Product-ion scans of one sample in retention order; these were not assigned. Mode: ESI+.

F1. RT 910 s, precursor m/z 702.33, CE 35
212.22; 421
226.14; 1037
356.17; 726
373.20; 9999
374.20; 2306
474.40; 1146
599.46; 577
684.41; 2820

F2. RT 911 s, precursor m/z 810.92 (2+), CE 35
666.08; 1797
680.10; 4953
681.05; 1188
722.65; 1295
727.68; 787
736.63; 9999
737.61; 2113
787.84; 1020
788.57; 995
792.75; 402
793.56; 762
1065.52; 967
1066.52; 675
1164.60; 1992
1165.56; 1232
1221.64; 963
1222.66; 584

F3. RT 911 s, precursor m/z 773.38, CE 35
226.08; 402
356.17; 603
373.19; 9999
374.26; 1755
474.33; 979
626.34; 668
755.33; 573
756.37; 414

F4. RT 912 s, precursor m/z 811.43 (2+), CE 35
308.31; 420
666.11; 1399
667.04; 631
680.11; 6655
681.05; 1804
722.63; 1322
723.62; 441
727.60; 634
736.65; 9999
737.59; 2863
788.06; 1714
788.99; 464
793.26; 733
794.06; 509
1065.48; 760
1066.55; 482
1164.61; 2076
1165.51; 1090
1166.57; 489
1221.64; 668
1222.66; 473

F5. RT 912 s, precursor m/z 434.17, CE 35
128.12; 9999
129.07; 732
397.04; 446
415.12; 1099

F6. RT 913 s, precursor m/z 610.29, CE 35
195.08; 1606
236.26; 820
365.21; 1168
368.38; 1070
396.58; 828
397.27; 9706
398.29; 2311
399.41; 425
436.31; 981
448.24; 9999
449.35; 2362
450.18; 729
577.30; 2403
578.36; 1008
592.48; 429

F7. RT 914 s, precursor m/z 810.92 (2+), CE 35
666.09; 2180
680.06; 6728
680.90; 1018
722.65; 1678
723.53; 464
727.76; 790
736.62; 9999
737.49; 2561
788.14; 1623
789.03; 406
793.28; 812
1065.53; 857
1066.53; 464
1164.57; 1891
1165.58; 1108
1221.65; 752
1222.68; 658

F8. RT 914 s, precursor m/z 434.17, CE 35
128.09; 9999
129.15; 764
397.06; 536
415.24; 1075

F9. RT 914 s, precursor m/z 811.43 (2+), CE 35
308.23; 404
666.09; 1277
679.80; 3017
680.53; 2812
722.29; 489
723.15; 734
728.07; 481
736.65; 9999
737.56; 1792
788.07; 1714
789.06; 464
793.28; 551
794.22; 410
994.46; 406
1065.54; 638
1164.62; 2250
1165.56; 854
1221.57; 828
1222.59; 784

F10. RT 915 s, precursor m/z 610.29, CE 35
195.15; 1986
236.16; 700
365.30; 1218
368.27; 996
397.24; 9999
398.33; 2160
436.18; 1158
448.26; 9384
449.29; 2054
450.24; 534
577.40; 1666
578.45; 745

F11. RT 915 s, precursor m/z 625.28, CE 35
195.13; 456
363.30; 522
381.29; 867
395.28; 1991
396.34; 723
411.34; 724
412.72; 583
413.33; 6503
414.35; 1683
450.33; 457
593.18; 1300
594.36; 418
607.29; 9999
608.44; 4004

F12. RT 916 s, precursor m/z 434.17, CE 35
128.03; 9999
129.20; 742
301.95; 454
369.17; 414
397.25; 713
415.21; 928
416.21; 428

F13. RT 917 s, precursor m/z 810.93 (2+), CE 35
665.84; 798
666.66; 879
680.07; 5952
681.09; 1191
722.72; 1882
727.72; 579
736.64; 9999
737.62; 2003
788.15; 1411
793.45; 462
1065.57; 884
1066.53; 453
1164.61; 1859
1165.59; 1197
1166.64; 544
1221.66; 724
1222.67; 680

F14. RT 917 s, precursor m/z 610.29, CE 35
195.19; 1387
236.22; 770
365.26; 1088
366.29; 663
368.32; 799
395.30; 422
396.41; 873
397.27; 9999
398.30; 2176
436.19; 1399
448.29; 9579
449.25; 2197
450.24; 537
577.29; 2098
578.40; 661

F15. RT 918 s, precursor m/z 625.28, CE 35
195.21; 431
381.26; 1004
395.34; 2032
396.30; 768
411.38; 875
413.25; 6225
414.26; 1605
450.51; 404
593.41; 1322
594.31; 912
607.27; 9999
608.32; 3081

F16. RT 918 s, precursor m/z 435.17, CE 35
128.14; 9999
129.13; 659

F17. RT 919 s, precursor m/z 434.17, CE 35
128.08; 9999
129.12; 481
415.12; 784

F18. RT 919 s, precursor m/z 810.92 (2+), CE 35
666.17; 1819
680.10; 5600
681.13; 1218
722.75; 1406
727.63; 620
736.65; 9999
737.57; 1950
787.94; 1228
788.66; 908
793.64; 552
1065.56; 860
1164.57; 2101
1165.65; 1127
1166.61; 408
1221.68; 1052
1222.64; 529

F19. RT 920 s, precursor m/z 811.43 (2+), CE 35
665.83; 830
666.74; 1216
680.07; 5869
681.02; 1291
722.39; 775
723.17; 518
727.60; 424
728.56; 440
736.58; 9999
737.54; 2632
787.88; 937
788.62; 1329
793.14; 848
994.47; 447
1065.51; 737
1164.59; 1810
1165.51; 1262
1166.65; 411
1221.70; 782
1222.60; 610

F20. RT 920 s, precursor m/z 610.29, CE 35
195.20; 1655
236.26; 929
365.24; 1371
368.31; 999
396.61; 1224
397.28; 9301
398.25; 2529
436.13; 1250
448.31; 9999
449.29; 2280
450.25; 500
577.35; 2218
578.29; 815

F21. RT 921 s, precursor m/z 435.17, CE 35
128.05; 9999
129.13; 904

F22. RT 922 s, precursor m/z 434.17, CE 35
128.07; 9999
129.19; 655
415.21; 648

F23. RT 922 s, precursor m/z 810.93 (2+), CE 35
666.12; 3435
679.85; 8119
680.54; 6659
681.41; 702
722.33; 1546
723.15; 1800
727.91; 1290
736.36; 9999
737.13; 8705
738.05; 1035
788.05; 3281
789.04; 861
793.05; 940
793.92; 656
994.47; 804
1065.51; 1584
1066.55; 803
1164.58; 3601
1165.64; 2024
1166.72; 807
1221.62; 2154
1222.62; 637

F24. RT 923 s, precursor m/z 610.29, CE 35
195.11; 1474
236.20; 1009
365.26; 1175
368.34; 923
397.21; 9999
398.30; 2276
436.27; 1402
448.31; 9057
449.30; 2387
577.36; 2129
578.31; 880

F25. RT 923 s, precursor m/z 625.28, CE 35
381.36; 654
395.42; 1561
411.25; 462
413.18; 5668
414.34; 1534
450.35; 462
593.26; 1337
594.31; 665
607.36; 9999
608.42; 2544

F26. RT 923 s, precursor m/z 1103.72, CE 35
339.35; 408
391.32; 588
485.31; 1328
486.36; 1628
607.29; 1141
608.50; 433
647.35; 1931
648.41; 1127
665.28; 9999
666.34; 3986
667.41; 856
745.35; 554
833.97; 696
835.49; 491
891.56; 553
892.47; 1026
893.30; 906
1043.53; 3510
1044.45; 1733
1045.60; 1037
1083.68; 2462
1084.75; 1271

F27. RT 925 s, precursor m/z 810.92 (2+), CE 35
665.84; 1194
666.54; 1295
679.78; 3745
680.52; 3454
722.70; 1675
723.59; 550
727.73; 740
736.59; 9999
737.50; 2541
788.12; 2419
789.12; 479
793.18; 722
794.01; 564
994.50; 533
1065.53; 1012
1066.61; 542
1164.59; 2308
1165.58; 1241
1221.67; 1020
1222.69; 607
1223.63; 497

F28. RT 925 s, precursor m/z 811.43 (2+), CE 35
665.88; 1356
666.59; 1893
679.80; 5644
680.56; 4919
681.49; 1119
722.70; 2636
723.65; 625
727.70; 704
736.36; 9999
737.10; 9696
738.00; 880
788.11; 3347
792.92; 843
793.81; 1827
994.50; 688
1065.56; 1396
1066.61; 548
1164.60; 2546
1165.58; 1936
1166.66; 578
1221.56; 1423
1222.65; 937

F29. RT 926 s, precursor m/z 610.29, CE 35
195.17; 1632
236.31; 619
365.25; 1092
366.24; 495
368.31; 954
397.22; 9999
398.30; 2262
436.21; 1273
448.27; 9242
449.27; 2534
577.38; 2331
578.36; 783

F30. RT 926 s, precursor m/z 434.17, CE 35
128.06; 9999
129.22; 618
248.37; 505
302.19; 452
303.17; 4040
415.22; 1477
416.23; 1074
417.29; 1263
424.48; 903

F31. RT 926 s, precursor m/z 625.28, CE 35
322.29; 424
363.25; 523
381.33; 797
395.32; 1754
411.35; 417
413.29; 5737
414.35; 1099
448.25; 536
593.37; 1185
594.41; 731
607.33; 9999
608.37; 3071

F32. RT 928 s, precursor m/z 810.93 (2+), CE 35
665.81; 1767
666.53; 1727
680.14; 9999
681.06; 1741
722.40; 1610
723.19; 1315
727.80; 932
736.36; 9276
737.12; 9355
738.02; 693
788.11; 2502
789.23; 1012
792.90; 644
793.61; 1584
994.53; 657
1065.54; 1380
1066.56; 1097
1164.63; 3320
1165.60; 1841
1166.57; 597
1221.57; 1667
1222.60; 654

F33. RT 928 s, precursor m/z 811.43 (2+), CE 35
666.11; 1435
680.12; 5991
681.15; 967
722.43; 907
723.15; 698
727.79; 554
736.63; 9999
737.48; 1318
738.18; 563
787.88; 685
788.68; 958
793.25; 1028
1065.50; 783
1066.56; 412
1164.61; 1798
1165.62; 1114
1166.68; 453
1221.63; 858
1222.62; 525

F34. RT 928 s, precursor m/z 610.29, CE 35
195.08; 1659
236.17; 617
365.29; 1218
366.28; 419
368.20; 842
395.32; 440
396.57; 1095
397.28; 9384
398.40; 2189
436.14; 1209
448.26; 9999
449.26; 2044
577.28; 2082
578.41; 939

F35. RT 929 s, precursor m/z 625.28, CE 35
195.15; 438
381.40; 818
395.41; 1452
411.36; 738
413.28; 5078
414.35; 1326
593.40; 1093
607.35; 9999
608.42; 3442

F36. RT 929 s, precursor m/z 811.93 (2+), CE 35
308.24; 962
666.18; 2058
680.09; 9379
681.12; 2170
722.43; 1167
723.16; 1285
727.76; 1023
736.37; 9408
737.17; 9999
788.14; 3398
789.21; 518
792.78; 496
793.63; 1909
795.12; 478
994.44; 928
1065.54; 1426
1066.53; 691
1164.63; 3127
1165.60; 1750
1166.63; 656
1221.54; 1250
1222.62; 1207

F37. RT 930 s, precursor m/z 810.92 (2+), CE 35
666.06; 1959
667.04; 533
680.06; 6650
681.06; 1618
722.70; 1849
727.64; 627
736.62; 9999
737.63; 2512
788.15; 1750
788.98; 425
793.22; 1046
794.12; 480
1065.53; 973
1066.60; 499
1164.55; 1866
1165.63; 1217
1166.52; 484
1221.61; 998
1222.53; 632

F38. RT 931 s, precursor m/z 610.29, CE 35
195.12; 1622
224.24; 409
236.23; 987
365.33; 1529
366.29; 410
368.34; 1349
396.40; 1052
397.35; 9911
398.38; 2514
399.40; 656
436.34; 1417
437.31; 610
448.21; 9999
449.27; 2954
450.31; 468
577.37; 2147
578.36; 1062
592.41; 464

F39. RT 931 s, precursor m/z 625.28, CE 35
195.20; 610
381.29; 976
395.29; 1517
396.35; 480
411.37; 651
413.26; 5673
414.39; 1174
509.07; 476
593.33; 1511
594.38; 610
607.33; 9999
608.33; 2976

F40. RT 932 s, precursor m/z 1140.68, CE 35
1010.69; 540
1011.61; 426
1081.67; 9999
1082.72; 6196
1083.84; 1921
1121.72; 4165
1122.69; 1442
1123.68; 834
1124.73; 616

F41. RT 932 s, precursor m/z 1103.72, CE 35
485.34; 815
486.31; 1147
598.48; 491
607.28; 773
608.36; 633
632.38; 586
647.36; 1756
648.31; 779
665.33; 9999
666.43; 2507
667.51; 718
834.45; 777
859.51; 431
891.47; 651
892.44; 921
893.39; 426
1043.47; 3745
1044.60; 2790
1083.58; 1930
1084.62; 890
1085.77; 747

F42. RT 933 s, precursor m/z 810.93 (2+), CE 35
666.10; 1653
680.08; 5273
681.07; 1110
722.31; 1122
723.09; 1031
728.14; 701
736.62; 9999
737.52; 2103
788.16; 1666
793.23; 659
994.54; 472
1065.56; 874
1164.52; 1543
1165.64; 951
1166.64; 406
1221.59; 835
1222.65; 665

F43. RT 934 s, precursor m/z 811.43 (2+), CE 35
666.09; 2246
666.91; 588
680.15; 9770
680.96; 1340
681.59; 884
722.48; 1232
723.25; 1090
727.73; 698
736.38; 8798
737.11; 9999
737.98; 968
788.13; 3186
789.14; 880
793.26; 1553
794.13; 645
994.62; 636
1065.55; 1367
1164.55; 3000
1165.58; 2265
1166.58; 655
1221.58; 1226
1222.53; 829

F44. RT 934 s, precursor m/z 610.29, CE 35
195.14; 1579
236.18; 870
365.20; 1197
366.17; 713
368.32; 1311
395.26; 415
396.50; 808
397.33; 9965
398.33; 2661
436.18; 1372
448.23; 9999
449.28; 2527
577.33; 2925
578.36; 789

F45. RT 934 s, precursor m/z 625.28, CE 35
381.28; 677
395.21; 1542
411.32; 1006
413.23; 4726
414.22; 865
509.12; 735
593.39; 1631
607.31; 9999
608.37; 2844

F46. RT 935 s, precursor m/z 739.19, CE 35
247.21; 2839
271.07; 929
275.03; 897
283.20; 758
287.15; 7450
289.17; 2514
301.20; 1859
409.21; 3540
427.07; 6679
428.01; 1227
437.09; 643
449.15; 4694
451.10; 3278
571.22; 1114
575.21; 6952
576.36; 1410
577.06; 1709
587.15; 2602
591.11; 9999
592.19; 3847
665.73; 654
720.93; 1269

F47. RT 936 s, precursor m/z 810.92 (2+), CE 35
308.32; 471
665.81; 1297
666.65; 1594
680.11; 9853
681.11; 1434
722.44; 1238
723.13; 1409
727.92; 1247
736.35; 9892
737.10; 9999
737.95; 893
788.17; 2247
789.32; 869
793.65; 1308
994.46; 829
1065.51; 1534
1066.60; 657
1164.62; 3064
1165.64; 1867
1166.67; 822
1221.71; 1529
1222.67; 781

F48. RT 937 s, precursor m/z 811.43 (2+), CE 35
308.40; 700
665.85; 1437
666.60; 1248
680.10; 8398
681.15; 1759
722.45; 1559
723.18; 1629
727.82; 1088
736.37; 9408
737.12; 9999
788.10; 2070
789.09; 753
793.63; 917
994.42; 619
995.58; 541
1065.58; 1028
1066.54; 719
1164.56; 2993
1165.61; 1811
1166.63; 804
1221.63; 1265
1222.68; 890

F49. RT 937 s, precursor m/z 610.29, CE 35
195.08; 1455
236.24; 813
365.21; 1105
366.24; 603
368.16; 1179
395.30; 453
396.62; 1135
397.29; 9687
398.27; 2311
436.32; 1301
448.28; 9999
449.32; 2153
577.39; 2220
578.40; 661

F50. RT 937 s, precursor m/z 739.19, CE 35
247.20; 2143
259.11; 1136
271.23; 1701
273.05; 622
287.16; 9853
289.12; 5942
301.10; 1837
397.10; 609
409.07; 4731
427.05; 6479
428.22; 1719
449.13; 9999
451.28; 4763
491.21; 956
559.28; 599
571.15; 1970
575.19; 8246
576.24; 2225
577.09; 2213
587.20; 2187
591.13; 4455
592.20; 1859

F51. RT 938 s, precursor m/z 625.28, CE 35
381.30; 588
395.35; 1760
413.27; 4951
414.47; 1131
509.21; 1459
593.54; 1507
594.30; 458
607.35; 9999
608.35; 2766

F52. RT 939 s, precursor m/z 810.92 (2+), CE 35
666.11; 2242
667.06; 479
680.14; 6113
681.11; 1099
722.69; 1548
728.02; 408
736.63; 9999
737.66; 2107
787.94; 951
788.62; 917
793.20; 810
994.51; 453
1065.53; 842
1066.51; 556
1164.61; 2103
1165.62; 1129
1166.64; 523
1221.65; 826
1222.75; 610

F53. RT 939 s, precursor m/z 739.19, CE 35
247.20; 2480
271.19; 1529
275.04; 1147
283.18; 1564
287.19; 7109
289.09; 6303
301.13; 1634
409.18; 5551
410.16; 759
427.16; 8778
428.21; 910
449.11; 9999
451.09; 7035
571.21; 1865
575.15; 5576
576.22; 1075
577.07; 1835
587.21; 3354
588.28; 751
591.07; 2037
592.16; 1693
721.14; 860

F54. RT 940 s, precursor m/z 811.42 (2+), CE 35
666.13; 1302
680.08; 5493
681.04; 1225
722.73; 1243
727.79; 493
736.68; 9999
737.49; 1810
738.19; 554
787.94; 1022
788.69; 1004
793.13; 646
794.03; 517
994.47; 427
1065.56; 726
1164.65; 1925
1165.57; 1008
1166.60; 463
1221.59; 673
1222.56; 524

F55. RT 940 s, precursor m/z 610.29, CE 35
195.14; 1601
236.33; 755
365.22; 1142
366.23; 481
368.12; 989
395.33; 423
396.49; 809
397.34; 9999
398.34; 2451
436.29; 1396
448.25; 9447
449.28; 2004
577.38; 2112
578.38; 723
592.30; 489

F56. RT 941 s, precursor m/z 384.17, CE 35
205.04; 2176
222.11; 9999
223.24; 934
366.09; 544

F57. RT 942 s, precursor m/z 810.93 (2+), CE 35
308.29; 655
665.86; 1666
666.63; 1401
679.80; 4646
680.51; 5263
681.58; 607
722.57; 3315
727.81; 1333
736.35; 9999
737.09; 9452
738.04; 994
788.12; 2815
789.21; 637
793.41; 2009
994.46; 756
1065.57; 1500
1066.59; 651
1164.61; 3335
1165.56; 1900
1166.65; 860
1221.61; 1400
1222.62; 893

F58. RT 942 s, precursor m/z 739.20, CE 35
247.16; 2512
271.09; 1041
283.18; 871
287.13; 7602
289.05; 5717
301.24; 2167
329.21; 655
409.01; 4355
410.08; 577
427.14; 9999
428.16; 831
449.07; 9203
450.48; 872
451.26; 4289
452.20; 784
491.20; 846
571.24; 2420
575.32; 4697
576.31; 1965
577.20; 1789
587.12; 2484
591.12; 1169

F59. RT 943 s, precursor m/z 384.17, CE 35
205.01; 2510
213.14; 523
222.13; 9999
223.22; 872
366.21; 706

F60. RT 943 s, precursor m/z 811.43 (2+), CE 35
308.31; 508
666.16; 2641
680.09; 9931
681.07; 2274
722.66; 2149
727.71; 928
736.46; 9999
737.13; 9115
738.08; 1647
787.84; 1782
788.62; 1953
793.28; 911
793.97; 659
994.50; 748
1065.58; 1440
1066.56; 597
1164.63; 2839
1165.63; 1764
1166.66; 676
1221.62; 1688
1222.72; 696

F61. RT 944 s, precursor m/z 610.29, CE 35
195.21; 1507
236.18; 675
365.17; 1175
366.31; 484
368.21; 1316
397.18; 9999
398.25; 2315
436.26; 1166
448.30; 9359
449.24; 2069
450.23; 441
577.29; 2397
578.40; 830

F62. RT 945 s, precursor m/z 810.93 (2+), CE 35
308.25; 600
666.10; 2434
667.02; 712
680.10; 9677
681.08; 1748
722.63; 2450
723.49; 841
727.76; 1014
736.46; 9999
737.14; 8305
737.95; 803
788.17; 2600
789.18; 904
793.49; 1319
994.50; 870
1065.57; 1231
1066.66; 697
1164.58; 2644
1165.60; 1846
1166.62; 675
1221.59; 1539
1222.54; 1098

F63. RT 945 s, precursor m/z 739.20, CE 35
247.14; 2878
271.20; 1182
275.24; 1003
283.30; 1545
287.14; 9872
289.18; 7577
301.20; 1982
329.18; 731
409.33; 4848
427.08; 8178
428.11; 1465
437.20; 835
449.19; 9999
450.14; 738
451.16; 7846
491.11; 798
571.24; 2514
575.24; 4636
576.27; 2340
577.13; 3320
587.22; 3176
591.04; 1052

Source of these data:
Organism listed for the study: Glycine max
Mass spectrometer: LTQ-FT (Thermo Fisher Scientific)
Run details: tissue: green seed; cultivar: Tanbakuro; organism: Glycine max
Dataset: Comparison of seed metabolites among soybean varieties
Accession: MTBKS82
